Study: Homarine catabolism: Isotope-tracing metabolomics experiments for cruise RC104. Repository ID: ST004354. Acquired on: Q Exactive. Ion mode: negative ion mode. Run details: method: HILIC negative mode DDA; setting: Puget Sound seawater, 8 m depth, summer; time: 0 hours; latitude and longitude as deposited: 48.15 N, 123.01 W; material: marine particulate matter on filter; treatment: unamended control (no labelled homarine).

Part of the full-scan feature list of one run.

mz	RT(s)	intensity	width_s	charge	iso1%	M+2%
61.9838	678	1.5e4	17	-	-	-
172.0619	678	1.4e4	11	-	-	-
167.0565	678	1.4e4	11	-	-	-
94.0034	678	1.4e4	14	-	-	-
152.0455	678	1.4e4	40	-	-	-
98.0347	678	1.4e4	10	-	-	-
176.8164	678	1.4e4	25	-	-	-
216.0884	678	1.3e4	10	-	-	-
116.8983	678	1.3e4	47	-	-	-
189.0774	679	3.2e4	13	-	-	-
235.1209	679	1.9e4	44	-	-	-
284.2674	679	1.8e4	92	-	-	-
118.0034	679	1.6e4	74	-	-	-
116.0241	679	1.6e4	36	-	-	-
105.9881	679	1.4e4	55	-	-	-
174.9401	680	4.4e4	56	-	-	-
61.0361	680	3.1e4	31	-	-	-
113.0231	680	1.3e4	22	-	-	-
156.0556	680	1.2e4	23	-	-	-
96.9104	680	1.2e4	26	-	-	-
130.0272	680	1.2e4	9	-	-	-
95.9748	681	6.5e4	32	-	-	-
318.0957	683	4.9e4	16	-	-	-
197.0213	683	1.5e4	8	-	-	-
116.9583	683	1.3e4	21	-	-	-
135.9598	684	1.9e4	16	-	-	-
76.9967	684	1.8e4	21	-	-	-
256.0952	684	1.5e4	18	-	-	-
139.9744	684	1.2e4	20	-	-	-
102.9874	684	1.2e4	31	-	-	-
211.0665	685	1.3e4	12	-	-	-
61.0258	685	1.2e4	48	-	-	-
61.1150	687	7.5e4	20	-	-	-
142.9162	687	6.5e4	9	-	-	-
171.0054	687	4.3e4	18	-	-	-
140.9181	687	4.2e4	6	-	-	-
71.0125	687	3.5e4	44	-	-	-
97.9718	687	3.3e4	8	-	-	-
136.8619	687	2.7e4	12	-	-	-
93.9594	687	2.6e4	8	-	-	-
208.9341	687	2.1e4	9	-	-	-
116.0058	687	1.6e4	36	-	-	-
61.0051	687	1.5e4	44	-	-	-
99.9689	687	1.3e4	5	-	-	-
112.0391	687	1.2e4	32	-	-	-
157.0509	688	5.1e4	8	-	-	-
121.0282	688	4.8e4	11	-	-	-
235.9531	688	3.7e4	11	-	-	-
152.9701	688	2.4e4	22	-	-	-
248.9729	688	2.4e4	24	-	-	-
61.9980	688	2.3e4	55	-	-	-
82.9528	688	1.7e4	36	-	-	-
61.0169	690	8.3e4	9	-	-	-
198.9554	690	4.4e4	63	-	-	-
173.9565	690	1.6e4	21	-	-	-
192.9504	690	1.6e4	12	-	-	-
199.9562	690	1.5e4	7	-	-	-
96.9835	691	5.4e4	21	-	-	-
154.9463	691	4.2e4	16	-	-	-
131.0351	691	3.9e4	13	-	-	-
77.9683	691	1.8e4	38	-	-	-
110.0235	691	1.2e4	12	-	-	-
98.9477	692	3.2e4	90	-	-	-
136.9569	692	2.3e4	14	-	-	-
157.9969	692	2.1e4	45	-	-	-
78.9656	692	2.0e4	31	-	-	-
264.4120	692	1.3e4	27	-	-	-
212.0168	693	3.5e4	41	-	-	-
173.0450	693	1.7e4	56	-	-	-
157.0608	693	1.6e4	12	-	-	-
150.9370	695	2.6e4	27	-	-	-
255.9228	695	1.7e4	12	-	-	-
221.1540	695	1.6e4	27	-	-	-
195.9466	696	1.3e4	10	-	-	-
203.9355	696	1.2e4	13	-	-	-
248.9650	697	1.9e4	42	-	-	-
123.0188	697	1.2e4	14	-	-	-
310.8976	697	1.2e4	14	-	-	-
141.0003	698	6.5e4	12	-	-	-
250.9218	698	2.1e4	39	-	-	-
136.8619	698	1.8e4	8	-	-	-
256.4230	698	1.8e4	22	-	-	-
61.0168	700	8.3e4	14	-	-	-
331.1146	700	2.6e4	20	-	-	-
123.6714	700	1.3e4	18	-	-	-
145.0608	701	6.9e4	18	-	-	-
212.1328	701	2.9e4	16	-	-	-
100.9448	701	1.7e4	20	-	-	-
92.9744	701	1.3e4	5	-	-	-
296.8974	701	1.2e4	23	-	-	-
61.1150	702	7.7e4	13	-	-	-
80.0105	702	2.7e4	47	-	-	-
127.0501	702	1.7e4	18	-	-	-
166.0216	702	1.5e4	36	-	-	-
100.0027	702	1.2e4	39	-	-	-
322.9181	702	1.1e4	15	-	-	-
121.0283	704	8.4e4	36	-	-	-
254.4247	704	1.2e4	18	-	-	-
61.0167	705	7.3e4	7	-	-	-
211.9116	705	4.2e4	7	-	-	-
211.2790	706	4.0e4	24	-	-	-
212.1228	706	1.5e4	18	-	-	-
262.9119	706	1.2e4	14	-	-	-
268.9013	706	1.2e4	13	-	-	-
110.0235	707	1.2e4	19	-	-	-
356.8938	707	1.2e4	26	-	-	-
155.9993	708	5.3e4	169	-	-	-
288.9578	708	1.7e4	61	-	-	-
94.9556	710	4.8e4	5	-	-	-
108.9362	710	4.2e4	7	-	-	-
150.9494	710	3.8e4	7	-	-	-
136.8620	710	3.2e4	5	-	-	-
230.9541	710	1.8e4	34	-	-	-
166.9270	710	1.3e4	8	-	-	-
304.8860	710	1.2e4	21	-	-	-
131.0350	711	3.8e4	6	-	-	-
130.0861	713	8.0e4	15	-	-	-
157.0148	713	7.1e4	121	-	-	-
131.0450	713	1.6e4	23	-	-	-
112.0391	713	1.5e4	21	-	-	-
129.0545	714	1.6e4	16	-	-	-
130.0398	715	6.4e4	31	-	-	-
212.0180	715	3.6e4	20	-	-	-
96.9588	715	1.2e4	14	-	-	-
199.9564	715	1.2e4	27	-	-	-
146.0964	717	1.7e4	26	-	-	-
191.9748	718	8.4e4	196	1	14	-
159.0666	718	4.1e4	18	-	-	-
145.0494	718	3.8e4	19	-	-	-
149.0458	718	3.0e4	13	-	-	-
90.0084	718	2.7e4	12	-	-	-
96.0553	718	2.7e4	15	-	-	-
160.0506	718	1.9e4	17	-	-	-
135.0552	718	1.6e4	13	-	-	-
110.0428	718	1.5e4	19	-	-	-
108.0384	718	1.3e4	28	-	-	-
61.0171	719	6.8e4	15	-	-	-
141.0003	719	6.6e4	38	-	-	-
341.1085	719	4.3e4	17	-	-	-
261.9129	719	2.1e4	37	-	-	-
117.0908	719	1.7e4	17	-	-	-
241.9229	719	1.7e4	8	-	-	-
157.0001	719	1.5e4	46	-	-	-
61.0204	719	1.5e4	30	-	-	-
274.9088	719	1.2e4	23	-	-	-
190.0725	720	2.1e4	25	-	-	-
173.0825	720	1.8e4	25	-	-	-
271.9004	720	1.6e4	17	-	-	-
302.9212	720	1.6e4	32	-	-	-
248.9729	720	1.4e4	15	-	-	-
95.0602	720	1.3e4	23	-	-	-
187.0617	720	1.2e4	6	-	-	-
94.9916	722	2.1e4	15	-	-	-
154.0863	722	1.5e4	67	-	-	-
152.0343	722	1.5e4	24	-	-	-
157.0106	722	1.2e4	44	-	-	-
265.9096	722	1.2e4	18	-	-	-
61.0167	723	8.0e4	10	-	-	-
61.0004	723	7.9e4	9	-	-	-
94.9629	723	3.8e4	61	-	-	-
264.9427	724	1.7e4	58	-	-	-
174.8888	724	1.5e4	14	-	-	-
242.9330	724	1.2e4	13	-	-	-
61.0361	726	3.8e4	28	-	-	-
200.9530	726	1.5e4	61	-	-	-
212.0256	726	1.4e4	65	-	-	-
221.1539	726	1.4e4	72	-	-	-
103.9189	727	3.8e4	8	-	-	-
346.0554	727	1.8e4	29	-	-	-
199.1695	727	1.5e4	80	-	-	-
97.9718	727	1.4e4	10	-	-	-
140.9181	727	1.4e4	8	-	-	-
92.9743	727	1.3e4	28	-	-	-
212.1321	728	3.7e4	32	-	-	-
270.0655	728	2.0e4	89	-	-	-
267.9021	728	1.5e4	15	-	-	-
212.1306	729	3.8e4	25	-	-	-
254.0281	729	1.3e4	13	-	-	-
135.9815	730	2.9e4	26	-	-	-
121.0394	733	4.2e4	5	-	-	-
147.0665	733	4.0e4	11	-	-	-
108.0190	733	3.3e4	6	-	-	-
188.0225	733	2.4e4	12	-	-	-
198.0779	733	1.9e4	25	-	-	-
246.0135	733	1.8e4	14	-	-	-
202.0727	733	1.7e4	44	-	-	-
172.0618	733	1.7e4	10	-	-	-
138.0297	733	1.4e4	10	-	-	-
165.0771	733	1.4e4	30	-	-	-
84.0190	733	1.2e4	10	-	-	-
136.0504	734	8.0e4	22	-	-	-
123.0551	734	5.6e4	42	-	-	-
118.0398	734	4.8e4	14	-	-	-
163.0615	734	4.6e4	22	-	-	-
244.0159	734	3.7e4	21	-	-	-
125.8979	734	1.8e4	161	-	-	-
211.2788	736	5.3e4	7	-	-	-
212.8741	736	5.1e4	8	-	-	-
168.0269	736	3.4e4	16	-	-	-
104.0340	736	2.1e4	14	-	-	-
158.9552	736	1.4e4	14	-	-	-
302.0064	736	1.4e4	16	-	-	-
99.9244	736	1.3e4	30	-	-	-
135.0347	737	1.2e4	30	-	-	-
202.0028	738	4.1e4	15	-	-	-
94.9916	738	2.0e4	16	-	-	-
284.0086	738	1.8e4	20	-	-	-
264.9103	738	1.2e4	12	-	-	-
259.9936	739	2.1e4	20	-	-	-
100.9447	739	1.2e4	10	-	-	-
181.0133	741	2.2e4	23	-	-	-
226.0178	741	2.0e4	17	-	-	-
341.9990	741	1.3e4	15	-	-	-
192.9757	741	1.2e4	17	-	-	-
302.0247	742	1.5e4	15	-	-	-
216.0883	742	1.2e4	10	-	-	-
97.0394	743	3.9e4	13	-	-	-
116.9272	743	3.9e4	53	-	-	-
131.0338	743	2.9e4	27	-	-	-
160.0605	743	1.6e4	18	-	-	-
187.0259	743	1.5e4	19	-	-	-
211.0664	743	1.5e4	22	-	-	-
138.0297	743	1.2e4	7	-	-	-
148.0505	744	7.8e4	20	-	-	-
65.0132	744	5.7e4	16	-	-	-
111.0551	744	4.5e4	16	-	-	-
124.0504	744	4.4e4	20	-	-	-
100.0390	744	2.0e4	12	-	-	-
138.9132	744	1.6e4	18	-	-	-
112.0391	744	1.5e4	21	-	-	-
187.0616	744	1.5e4	24	-	-	-
123.0187	744	1.3e4	20	-	-	-
212.1231	744	1.3e4	56	-	-	-
122.9664	744	1.3e4	6	-	-	-
103.9188	744	1.2e4	6	-	-	-
107.0367	744	1.2e4	29	-	-	-
140.0454	744	1.2e4	21	-	-	-
184.0620	744	1.1e4	11	-	-	-
110.0347	745	5.1e4	29	-	-	-
211.2791	745	3.8e4	10	-	-	-
99.0186	745	3.8e4	23	-	-	-
66.0084	745	2.7e4	16	-	-	-
94.0033	745	1.8e4	15	-	-	-
199.9563	745	1.4e4	80	-	-	-
118.0034	747	1.2e4	10	-	-	-
107.0431	748	6.3e4	12	-	-	-
131.0351	748	5.8e4	15	-	-	-
157.0510	748	4.8e4	25	-	-	-
107.0238	748	4.7e4	22	-	-	-
211.9115	748	4.5e4	20	-	-	-
159.0666	748	4.2e4	19	-	-	-
111.0187	748	2.8e4	15	-	-	-
109.0758	748	1.7e4	15	-	-	-
96.9104	748	1.6e4	66	-	-	-
98.0346	748	1.6e4	14	-	-	-
104.0241	748	1.5e4	12	-	-	-
133.0395	748	1.5e4	54	-	-	-
173.0459	748	1.4e4	21	-	-	-
100.0027	748	1.2e4	33	-	-	-
138.0661	749	3.2e4	16	-	-	-
212.2359	749	3.0e4	9	-	-	-
113.0343	749	2.3e4	20	-	-	-
159.0288	749	1.4e4	11	-	-	-
120.0191	749	1.2e4	26	-	-	-
61.1153	751	1.6e4	9	-	-	-
131.0814	751	1.6e4	15	-	-	-
119.0602	751	1.6e4	47	-	-	-
61.0052	751	1.2e4	9	-	-	-
271.9003	751	1.1e4	13	-	-	-
61.1149	752	7.2e4	14	-	-	-
261.9128	752	1.8e4	14	-	-	-
239.1396	753	1.5e4	6	-	-	-
136.8619	754	1.3e4	16	-	-	-
61.0170	757	7.1e4	15	-	-	-
61.0363	757	2.6e4	13	-	-	-
141.0002	758	6.9e4	33	-	-	-
300.9236	758	2.3e4	35	-	-	-
78.9577	758	1.9e4	17	-	-	-
211.2788	759	4.2e4	23	-	-	-
264.4120	759	1.8e4	9	-	-	-
161.0446	759	1.7e4	53	-	-	-
340.9161	759	1.3e4	24	-	-	-
244.0587	761	3.6e4	28	-	-	-
208.9491	762	3.6e4	24	-	-	-
182.0579	762	2.8e4	28	-	-	-
275.8909	763	1.3e4	7	-	-	-
207.9524	765	3.9e4	95	-	-	-
253.9240	765	1.8e4	41	-	-	-
71.0125	765	1.2e4	11	-	-	-
198.0775	765	1.5e4	10	-	-	-
233.9340	765	1.4e4	19	-	-	-
127.0501	765	1.4e4	13	-	-	-
117.0194	765	1.2e4	8	-	-	-
301.9245	765	1.2e4	17	-	-	-
147.0665	767	2.7e4	9	-	-	-
172.0092	767	1.8e4	21	-	-	-
123.0187	767	1.4e4	20	-	-	-
61.0167	768	6.9e4	7	-	-	-
61.1149	768	6.3e4	9	-	-	-
171.0054	768	4.9e4	28	-	-	-
318.8860	768	1.5e4	25	-	-	-
273.9247	768	1.2e4	19	-	-	-
105.9881	768	1.2e4	47	-	-	-
61.0359	769	3.8e4	16	-	-	-
157.0001	769	1.9e4	61	-	-	-
129.0181	769	1.9e4	23	-	-	-
274.9089	769	1.8e4	49	-	-	-
66.0084	769	1.7e4	5	-	-	-
262.4134	769	1.4e4	20	-	-	-
326.8747	769	1.4e4	9	-	-	-
211.7865	769	1.3e4	20	-	-	-
341.1086	769	1.2e4	23	-	-	-
130.0399	771	6.9e4	5	-	-	-
122.0347	771	6.4e4	10	-	-	-
95.0237	771	4.3e4	23	-	-	-
108.0190	771	2.7e4	5	-	-	-
164.0819	771	1.6e4	8	-	-	-
135.0300	771	1.4e4	8	-	-	-
212.1229	772	1.7e4	36	-	-	-
415.1455	773	2.7e4	19	-	-	-
267.9022	773	1.9e4	33	-	-	-
264.4118	773	1.7e4	10	-	-	-
293.1757	773	1.7e4	85	-	-	-
211.0665	773	1.3e4	11	-	-	-
157.0147	775	6.4e4	10	-	-	-
121.0282	775	3.4e4	18	-	-	-
274.9445	775	2.0e4	148	-	-	-
121.0031	775	1.2e4	22	-	-	-
147.0288	776	5.7e4	34	-	-	-
212.0167	776	3.5e4	64	-	-	-
61.1149	777	6.4e4	7	-	-	-
96.9761	777	5.2e4	36	-	-	-
275.1249	777	2.0e4	16	-	-	-
255.9226	777	1.5e4	45	-	-	-
200.9529	777	1.3e4	30	-	-	-
150.9584	778	4.4e4	123	-	-	-
212.2365	778	3.2e4	22	-	-	-
101.0231	778	2.9e4	22	-	-	-
194.9692	778	1.6e4	11	-	-	-
206.1622	778	1.6e4	129	-	-	-
212.1306	779	3.8e4	22	-	-	-
248.9650	779	2.6e4	17	-	-	-
66.0084	779	2.2e4	7	-	-	-
323.0284	779	1.3e4	25	-	-	-
61.1149	780	6.7e4	9	-	-	-
145.0131	780	5.6e4	19	-	-	-
167.9962	780	3.4e4	22	-	-	-
131.0350	780	2.9e4	7	-	-	-
262.9012	780	2.0e4	27	-	-	-
250.9219	780	1.7e4	26	-	-	-
297.8963	780	1.3e4	20	-	-	-
61.0170	782	7.2e4	15	-	-	-
134.0712	782	1.7e4	21	-	-	-
150.0298	782	1.1e4	13	-	-	-
108.0190	783	3.5e4	9	-	-	-
202.0727	783	1.6e4	19	-	-	-
274.9217	783	1.4e4	39	-	-	-
258.9108	783	1.2e4	11	-	-	-
120.0191	783	1.2e4	17	-	-	-
327.3752	783	1.2e4	33	-	-	-
192.9717	785	7.9e4	197	-	-	-
122.9664	785	1.5e4	21	-	-	-
165.0771	785	1.5e4	35	-	-	-
268.4027	785	1.2e4	11	-	-	-
177.0396	785	1.2e4	33	-	-	-
61.1151	786	7.7e4	4	-	-	-
302.9211	786	1.8e4	52	-	-	-
94.9124	786	1.2e4	9	-	-	-
203.9283	786	1.2e4	11	-	-	-
230.9542	787	1.7e4	41	-	-	-
296.8974	789	1.6e4	59	-	-	-
212.0184	791	3.3e4	5	-	-	-
110.0428	791	2.0e4	5	-	-	-
250.9627	791	1.5e4	15	-	-	-
276.9417	791	1.4e4	21	-	-	-
262.9118	791	1.3e4	34	-	-	-
421.0751	791	1.2e4	13	-	-	-
145.0508	793	7.5e4	12	-	-	-
166.0613	793	1.5e4	33	-	-	-
304.8861	793	1.4e4	31	-	-	-
271.9004	794	2.1e4	23	-	-	-
132.0191	795	1.5e4	37	-	-	-
175.0239	796	6.9e4	19	-	-	-
174.9402	796	4.1e4	129	-	-	-
66.0084	796	1.8e4	17	-	-	-
348.9125	796	1.2e4	28	-	-	-
256.9215	796	1.2e4	31	-	-	-
356.8938	798	1.7e4	114	-	-	-
310.8975	798	1.2e4	13	-	-	-
141.0003	799	7.8e4	52	-	-	-
208.9491	799	3.9e4	78	-	-	-
141.9652	799	2.3e4	13	-	-	-
150.9583	800	4.1e4	14	-	-	-
61.0364	800	2.6e4	43	-	-	-
256.4229	800	1.8e4	18	-	-	-
257.9204	800	1.3e4	7	-	-	-
61.0256	801	1.7e4	47	-	-	-
228.0694	801	1.5e4	71	-	-	-
212.8761	801	1.4e4	21	-	-	-
82.0047	801	1.3e4	7	-	-	-
